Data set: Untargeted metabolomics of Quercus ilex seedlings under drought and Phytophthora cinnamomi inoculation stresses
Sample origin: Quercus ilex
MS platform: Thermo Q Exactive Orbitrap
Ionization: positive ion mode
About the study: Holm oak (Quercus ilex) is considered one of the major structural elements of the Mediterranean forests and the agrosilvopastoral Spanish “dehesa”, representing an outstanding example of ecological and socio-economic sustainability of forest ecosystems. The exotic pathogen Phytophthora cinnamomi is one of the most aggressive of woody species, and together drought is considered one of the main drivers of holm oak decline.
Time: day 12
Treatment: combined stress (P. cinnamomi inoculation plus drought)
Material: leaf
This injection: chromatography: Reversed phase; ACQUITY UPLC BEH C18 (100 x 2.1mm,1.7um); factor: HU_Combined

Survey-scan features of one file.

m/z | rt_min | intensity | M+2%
120.9659 | 0.10 | 1.5e6 | -
118.0860 | 0.25 | 6.6e6 | -
167.9712 | 0.25 | 2.6e6 | -
116.9857 | 0.31 | 3.0e6 | -
196.0026 | 0.35 | 3.2e6 | -
132.9581 | 0.36 | 4.1e6 | -
104.9631 | 0.36 | 4.1e6 | -
141.9584 | 0.36 | 3.6e6 | -
184.9851 | 0.36 | 3.4e6 | -
161.9692 | 0.36 | 3.3e6 | -
150.9686 | 0.36 | 2.8e6 | -
175.9849 | 0.36 | 2.5e6 | -
164.9842 | 0.36 | 1.9e6 | -
118.9787 | 0.36 | 1.8e6 | -
116.9717 | 0.36 | 1.8e6 | -
159.9689 | 0.36 | 1.7e6 | -
127.9790 | 0.36 | 1.3e6 | -
191.9716 | 0.37 | 4.5e6 | -
113.9634 | 0.37 | 2.3e6 | -
205.9874 | 0.37 | 1.5e6 | -
181.0283 | 0.38 | 2.0e6 | -
198.9849 | 0.38 | 1.3e7 | -
184.9692 | 0.38 | 1.2e7 | 20
129.0192 | 0.38 | 9.9e6 | -
121.0074 | 0.38 | 9.4e6 | -
139.0179 | 0.38 | 6.3e6 | -
93.0125 | 0.38 | 4.1e6 | -
202.9799 | 0.38 | 3.9e6 | -
216.9955 | 0.38 | 3.6e6 | -
170.9899 | 0.38 | 3.6e6 | -
153.0332 | 0.38 | 3.5e6 | -
167.0127 | 0.38 | 3.1e6 | -
200.9825 | 0.38 | 2.0e6 | -
163.0178 | 0.38 | 2.0e6 | -
156.9744 | 0.38 | 2.0e6 | -
185.0056 | 0.38 | 1.9e6 | -
135.0230 | 0.38 | 1.8e6 | -
158.0026 | 0.38 | 1.3e6 | -
284.9703 | 0.39 | 4.1e6 | 41
270.9546 | 0.39 | 2.6e6 | -
122.0809 | 0.39 | 1.8e6 | -
261.0452 | 0.39 | 1.3e6 | -
153.0062 | 0.40 | 7.6e6 | -
206.9927 | 0.40 | 3.9e6 | -
180.0403 | 0.40 | 1.9e6 | -
182.9619 | 0.40 | 1.3e7 | -
114.0398 | 0.40 | 1.2e7 | 17
268.9474 | 0.40 | 7.0e6 | -
223.9886 | 0.40 | 6.0e6 | 26
109.0344 | 0.40 | 5.6e6 | 17
106.9630 | 0.40 | 4.6e6 | -
166.9862 | 0.40 | 3.4e6 | -
249.9362 | 0.40 | 3.3e6 | -
174.0244 | 0.40 | 3.1e6 | -
192.9771 | 0.40 | 2.9e6 | -
70.9976 | 0.40 | 2.9e6 | -
269.9481 | 0.40 | 2.6e6 | -
260.9938 | 0.40 | 2.0e6 | -
108.9617 | 0.40 | 1.7e6 | -
257.9769 | 0.40 | 1.7e6 | -
124.0242 | 0.40 | 1.6e6 | -
242.9137 | 0.40 | 1.5e6 | -
328.8978 | 0.40 | 1.3e6 | -
410.9227 | 0.40 | 1.3e6 | -
240.9525 | 0.40 | 1.3e6 | -
100.0241 | 0.41 | 1.1e7 | -
149.9717 | 0.41 | 9.9e6 | -
129.0030 | 0.41 | 8.1e6 | 25
70.9794 | 0.41 | 7.4e6 | -
82.0136 | 0.41 | 6.6e6 | -
217.9506 | 0.41 | 5.6e6 | -
287.9589 | 0.41 | 4.6e6 | -
158.9719 | 0.41 | 4.6e6 | -
382.9275 | 0.41 | 3.9e6 | -
174.0608 | 0.41 | 3.8e6 | -
414.9538 | 0.41 | 3.8e6 | -
222.9783 | 0.41 | 3.7e6 | -
330.9307 | 0.41 | 3.6e6 | -
144.9806 | 0.41 | 3.0e6 | -
270.9448 | 0.41 | 3.0e6 | -
88.9524 | 0.41 | 3.0e6 | -
254.9324 | 0.41 | 2.3e6 | -
118.0346 | 0.41 | 2.2e6 | -
77.0082 | 0.41 | 2.2e6 | -
152.0357 | 0.41 | 2.1e6 | -
383.9285 | 0.41 | 1.9e6 | -
188.0401 | 0.41 | 1.7e6 | -
497.9092 | 0.41 | 1.7e6 | -
277.9677 | 0.41 | 1.6e6 | -
272.9521 | 0.41 | 1.6e6 | -
470.9113 | 0.41 | 1.6e6 | -
258.9278 | 0.41 | 1.5e6 | -
176.9703 | 0.41 | 1.5e6 | -
98.9751 | 0.41 | 1.4e6 | -
220.9720 | 0.41 | 1.3e6 | -
254.9416 | 0.41 | 1.3e6 | -
251.0097 | 0.41 | 1.3e6 | -
248.9764 | 0.41 | 1.2e7 | 13
124.0144 | 0.41 | 1.2e7 | -
286.9582 | 0.41 | 1.1e7 | -
152.0456 | 0.41 | 1.1e7 | -
160.0451 | 0.41 | 1.1e7 | 18
256.0148 | 0.41 | 8.1e6 | 21
117.9455 | 0.41 | 8.0e6 | -
198.9396 | 0.41 | 7.5e6 | 16
245.9412 | 0.41 | 6.4e6 | -
300.9738 | 0.41 | 5.9e6 | -
163.9872 | 0.41 | 5.9e6 | -
73.0132 | 0.41 | 5.8e6 | 24
231.9257 | 0.41 | 5.7e6 | -
115.0238 | 0.41 | 5.7e6 | -
288.9554 | 0.41 | 5.7e6 | 16
400.9383 | 0.41 | 5.4e6 | -
159.0499 | 0.41 | 5.2e6 | 24
115.9882 | 0.41 | 4.9e6 | 88
135.9561 | 0.41 | 4.7e6 | -
236.9940 | 0.41 | 4.6e6 | -
263.9518 | 0.41 | 4.1e6 | -
173.0656 | 0.41 | 3.8e6 | -
183.9626 | 0.41 | 3.6e6 | -
172.9876 | 0.41 | 3.4e6 | -
184.9595 | 0.41 | 3.3e6 | -
262.9920 | 0.41 | 3.3e6 | -
251.1597 | 0.41 | 3.2e6 | -
398.9050 | 0.41 | 3.1e6 | 43
170.0294 | 0.41 | 2.8e6 | -
155.0292 | 0.41 | 2.7e6 | -
171.9913 | 0.41 | 2.7e6 | -
344.9463 | 0.41 | 2.7e6 | -
181.0015 | 0.41 | 2.5e6 | -
302.9710 | 0.41 | 2.5e6 | -
415.9546 | 0.41 | 2.1e6 | -
140.9521 | 0.41 | 2.1e6 | -
314.9529 | 0.41 | 2.1e6 | -
328.9686 | 0.41 | 2.1e6 | -
416.9517 | 0.41 | 1.9e6 | -
272.9430 | 0.41 | 1.9e6 | -
138.9912 | 0.41 | 1.9e6 | -
208.9886 | 0.41 | 1.9e6 | -
124.9734 | 0.41 | 1.8e6 | -
498.9063 | 0.41 | 1.8e6 | -
138.9890 | 0.41 | 1.6e6 | -
193.0555 | 0.41 | 1.6e6 | -
157.0146 | 0.41 | 1.5e6 | -
469.9141 | 0.41 | 1.5e6 | -
194.9731 | 0.41 | 1.5e6 | -
177.0066 | 0.41 | 1.4e6 | -
72.0806 | 0.41 | 1.4e6 | -
205.0041 | 0.41 | 1.4e6 | -
213.9149 | 0.41 | 1.4e6 | -
119.6361 | 0.41 | 1.3e6 | -
304.9688 | 0.41 | 1.3e6 | -
127.0342 | 0.42 | 6.4e6 | -
141.0136 | 0.42 | 4.2e6 | -
402.9357 | 0.42 | 3.2e6 | -
239.9662 | 0.42 | 3.1e6 | -
401.9393 | 0.42 | 3.0e6 | -
162.0298 | 0.42 | 2.8e6 | -
181.0372 | 0.42 | 2.3e6 | -
312.9201 | 0.42 | 2.2e6 | -
384.9255 | 0.42 | 2.2e6 | -
301.9748 | 0.42 | 2.2e6 | -
89.1071 | 0.42 | 2.1e6 | -
149.9525 | 0.42 | 2.0e6 | -
102.0217 | 0.42 | 2.0e6 | -
158.9628 | 0.42 | 1.7e6 | -
496.9080 | 0.42 | 1.6e6 | -
332.9635 | 0.42 | 1.5e6 | -
468.9133 | 0.42 | 1.4e6 | -
284.9251 | 0.42 | 1.4e6 | -
256.9294 | 0.42 | 1.3e6 | -
316.9508 | 0.42 | 1.3e6 | -
199.1074 | 0.42 | 4.9e6 | -
309.1651 | 0.42 | 2.3e6 | -
156.0418 | 0.43 | 3.4e6 | -
236.9043 | 0.43 | 1.1e7 | -
304.8917 | 0.43 | 9.3e6 | -
189.1594 | 0.43 | 7.3e6 | -
288.9179 | 0.43 | 3.2e6 | -
238.9023 | 0.43 | 3.0e6 | -
306.8895 | 0.43 | 2.8e6 | -
220.9303 | 0.43 | 2.6e6 | -
243.0935 | 0.43 | 2.5e6 | -
228.9088 | 0.43 | 1.6e6 | -
235.0563 | 0.44 | 8.4e6 | -
106.9503 | 0.44 | 7.9e6 | -
197.1006 | 0.44 | 7.2e6 | -
242.9250 | 0.44 | 4.8e6 | -
208.8836 | 0.44 | 4.5e6 | -
90.9764 | 0.44 | 4.0e6 | -
372.8791 | 0.44 | 2.5e6 | -
194.0323 | 0.44 | 2.3e6 | -
192.9097 | 0.44 | 2.0e6 | -
201.0156 | 0.44 | 1.3e6 | -
218.0422 | 0.44 | 3.5e6 | -
262.0683 | 0.44 | 2.5e6 | -
249.0450 | 0.45 | 1.2e7 | -
106.0494 | 0.45 | 8.4e6 | -
177.0243 | 0.45 | 4.0e6 | -
212.8514 | 0.45 | 2.0e6 | -
196.8776 | 0.45 | 2.0e6 | -
233.0502 | 0.45 | 7.6e6 | -
174.8956 | 0.45 | 3.8e6 | -
173.0144 | 0.45 | 2.9e6 | -
333.0690 | 0.45 | 2.4e6 | -
335.0935 | 0.45 | 2.4e6 | -
319.0983 | 0.45 | 2.0e6 | -
158.9216 | 0.45 | 1.9e6 | -
104.6106 | 0.45 | 1.3e6 | -
171.0834 | 0.46 | 8.2e6 | -
224.1123 | 0.46 | 6.9e6 | -
221.0416 | 0.46 | 6.3e6 | -
176.1160 | 0.46 | 5.7e6 | -
122.0809 | 0.46 | 5.2e6 | -
335.1517 | 0.46 | 5.1e6 | -
282.0866 | 0.46 | 4.5e6 | -
318.1291 | 0.46 | 4.2e6 | -
293.0839 | 0.46 | 2.6e6 | -
158.0920 | 0.46 | 2.3e6 | -
164.1278 | 0.46 | 2.0e6 | -
76.0391 | 0.46 | 1.7e6 | -
277.1390 | 0.46 | 1.7e6 | -
307.1608 | 0.46 | 1.4e6 | -
221.1855 | 0.46 | 1.3e6 | -
181.0702 | 0.46 | 1.2e7 | -
86.0598 | 0.46 | 9.9e6 | -
205.0677 | 0.46 | 9.4e6 | -
263.0731 | 0.46 | 8.0e6 | -
254.1229 | 0.46 | 6.9e6 | -
88.0390 | 0.46 | 5.6e6 | -
459.1811 | 0.46 | 4.6e6 | -
351.1463 | 0.46 | 4.5e6 | -
235.0209 | 0.46 | 4.3e6 | -
110.0710 | 0.46 | 4.2e6 | -
74.0233 | 0.46 | 3.9e6 | -
258.1444 | 0.46 | 3.4e6 | -
289.1024 | 0.46 | 3.4e6 | -
314.1076 | 0.46 | 3.0e6 | -
213.0964 | 0.46 | 3.0e6 | -
152.0913 | 0.46 | 2.6e6 | -
277.1501 | 0.46 | 2.2e6 | -
304.1498 | 0.46 | 2.2e6 | -
250.1643 | 0.46 | 2.2e6 | -
205.0105 | 0.46 | 2.1e6 | -
256.1018 | 0.46 | 2.0e6 | -
321.1399 | 0.46 | 2.0e6 | -
385.0911 | 0.46 | 1.7e6 | -
252.1072 | 0.47 | 1.2e7 | -
176.1025 | 0.47 | 1.2e7 | -
234.0967 | 0.47 | 7.0e6 | -
159.0761 | 0.47 | 6.4e6 | -
476.1601 | 0.47 | 6.3e6 | -
73.0281 | 0.47 | 6.0e6 | -
249.1076 | 0.47 | 5.9e6 | -
277.1025 | 0.47 | 5.8e6 | -
141.0655 | 0.47 | 4.7e6 | -
268.1022 | 0.47 | 4.5e6 | -
101.0707 | 0.47 | 4.2e6 | -
259.0919 | 0.47 | 4.1e6 | -
74.0598 | 0.47 | 4.0e6 | -
460.1650 | 0.47 | 3.6e6 | -
221.1126 | 0.47 | 3.6e6 | -
296.0972 | 0.47 | 3.4e6 | -
112.0501 | 0.47 | 3.2e6 | -
265.1026 | 0.47 | 3.2e6 | -
277.0315 | 0.47 | 3.1e6 | -
275.1232 | 0.47 | 3.1e6 | -
432.1704 | 0.47 | 3.1e6 | -
474.1806 | 0.47 | 3.1e6 | -
225.0153 | 0.47 | 3.1e6 | -
300.1285 | 0.47 | 3.1e6 | -
291.1181 | 0.47 | 3.0e6 | -
125.0594 | 0.47 | 2.9e6 | -
345.1385 | 0.47 | 2.9e6 | -
194.1019 | 0.47 | 2.0e6 | -
238.0916 | 0.47 | 2.0e6 | -
273.1075 | 0.47 | 2.0e6 | -
343.1228 | 0.47 | 1.8e6 | -
191.0658 | 0.47 | 1.7e6 | -
416.1754 | 0.47 | 1.3e6 | -
161.0804 | 0.47 | 1.3e6 | -
360.1493 | 0.48 | 1.2e7 | -
124.0390 | 0.48 | 1.1e7 | -
146.0808 | 0.48 | 1.1e7 | -
176.0913 | 0.48 | 1.1e7 | -
475.1759 | 0.48 | 1.0e7 | -
305.1338 | 0.48 | 9.2e6 | -
289.0912 | 0.48 | 9.1e6 | -
222.0967 | 0.48 | 8.5e6 | -
192.0861 | 0.48 | 7.9e6 | -
490.1753 | 0.48 | 6.8e6 | -
183.0859 | 0.48 | 6.4e6 | -
264.1073 | 0.48 | 5.8e6 | -
81.0333 | 0.48 | 5.6e6 | -
159.0647 | 0.48 | 5.5e6 | -
279.1182 | 0.48 | 5.4e6 | -
291.1067 | 0.48 | 4.9e6 | -
271.0806 | 0.48 | 4.9e6 | -
292.1022 | 0.48 | 4.4e6 | -
236.1123 | 0.48 | 4.3e6 | -
337.1111 | 0.48 | 4.2e6 | -
273.0965 | 0.48 | 4.0e6 | -
342.1388 | 0.48 | 4.0e6 | -
250.0916 | 0.48 | 3.6e6 | -
178.0706 | 0.48 | 3.6e6 | -
328.1055 | 0.48 | 3.5e6 | -
235.0920 | 0.48 | 3.5e6 | -
344.1545 | 0.48 | 3.3e6 | -
257.1126 | 0.48 | 3.0e6 | -
543.1311 | 0.48 | 2.9e6 | -
205.0815 | 0.48 | 2.8e6 | -
141.0543 | 0.48 | 2.8e6 | -
307.1017 | 0.48 | 2.7e6 | -
527.1569 | 0.48 | 2.7e6 | -
423.0889 | 0.48 | 2.6e6 | -
208.0812 | 0.48 | 2.6e6 | -
223.0808 | 0.48 | 2.5e6 | -
448.1652 | 0.48 | 2.5e6 | -
259.0807 | 0.48 | 2.2e6 | -
184.0712 | 0.48 | 2.2e6 | -
273.0633 | 0.48 | 1.9e6 | -
247.0806 | 0.48 | 1.9e6 | -
167.0335 | 0.48 | 1.8e6 | -
161.0440 | 0.48 | 1.8e6 | -
279.0818 | 0.48 | 1.7e6 | -
414.0447 | 0.48 | 1.6e6 | -
285.0633 | 0.48 | 1.5e6 | -
446.1862 | 0.48 | 1.3e6 | -
253.0914 | 0.48 | 1.3e6 | -
126.0659 | 0.48 | 1.2e7 | -
255.0969 | 0.48 | 1.1e7 | -
115.0388 | 0.48 | 1.1e7 | -
291.0681 | 0.48 | 1.0e7 | -
191.1022 | 0.48 | 9.5e6 | -
307.0420 | 0.48 | 9.3e6 | -
117.0543 | 0.48 | 8.7e6 | -
272.0872 | 0.48 | 7.5e6 | -
286.1126 | 0.48 | 6.8e6 | -
395.1153 | 0.48 | 6.5e6 | -
113.0706 | 0.48 | 6.4e6 | -
123.0550 | 0.48 | 6.1e6 | -
113.0231 | 0.48 | 5.9e6 | -
153.0754 | 0.48 | 5.8e6 | -
159.0285 | 0.48 | 5.2e6 | -
93.0544 | 0.48 | 4.8e6 | -
132.0764 | 0.48 | 4.4e6 | -
141.0179 | 0.48 | 4.1e6 | -
287.1233 | 0.48 | 2.9e6 | -
144.0652 | 0.48 | 2.8e6 | -
110.0598 | 0.48 | 2.6e6 | -
276.1186 | 0.48 | 2.6e6 | -
161.0917 | 0.48 | 2.3e6 | -
105.0544 | 0.48 | 2.3e6 | -
368.1545 | 0.48 | 2.3e6 | -
91.0388 | 0.48 | 2.3e6 | -
228.1071 | 0.48 | 2.2e6 | -
123.0650 | 0.48 | 2.2e6 | -
280.1021 | 0.48 | 1.9e6 | -
179.0546 | 0.48 | 1.9e6 | -
155.0336 | 0.48 | 1.6e6 | -
75.0439 | 0.48 | 1.5e6 | -
228.0497 | 0.49 | 9.9e6 | -
117.0673 | 0.49 | 9.5e6 | -
357.1384 | 0.49 | 6.7e6 | -
296.1334 | 0.49 | 5.7e6 | -
264.0708 | 0.49 | 4.5e6 | -
287.0790 | 0.49 | 3.3e6 | -
384.1493 | 0.49 | 2.6e6 | -
355.1228 | 0.49 | 2.6e6 | -
174.0392 | 0.49 | 2.1e6 | -
322.1415 | 0.49 | 2.1e6 | -
442.1908 | 0.49 | 1.6e6 | -
370.1700 | 0.49 | 1.5e6 | -
256.0810 | 0.49 | 1.1e7 | -
308.1335 | 0.49 | 9.6e6 | -
144.1016 | 0.49 | 7.0e6 | -
302.1341 | 0.49 | 5.7e6 | -
218.1019 | 0.49 | 5.7e6 | -
291.1294 | 0.49 | 5.5e6 | -
385.1332 | 0.49 | 5.0e6 | -
229.0814 | 0.49 | 4.7e6 | -
131.1176 | 0.49 | 4.3e6 | -
260.1124 | 0.49 | 4.0e6 | -
93.0333 | 0.49 | 3.9e6 | -
248.1124 | 0.49 | 3.6e6 | -
112.0867 | 0.49 | 3.5e6 | -
314.0911 | 0.49 | 3.1e6 | -
205.1179 | 0.49 | 3.0e6 | -
349.1710 | 0.49 | 2.5e6 | -
398.1649 | 0.49 | 2.4e6 | -
194.1383 | 0.49 | 2.4e6 | -
249.0713 | 0.49 | 2.4e6 | -
326.1439 | 0.49 | 2.4e6 | -
199.0709 | 0.49 | 2.2e6 | -
119.0335 | 0.49 | 2.0e6 | -
162.1121 | 0.49 | 2.0e6 | -
114.0912 | 0.49 | 2.0e6 | -
74.0962 | 0.49 | 1.9e6 | -
217.1290 | 0.49 | 1.8e6 | -
178.1071 | 0.49 | 1.7e6 | -
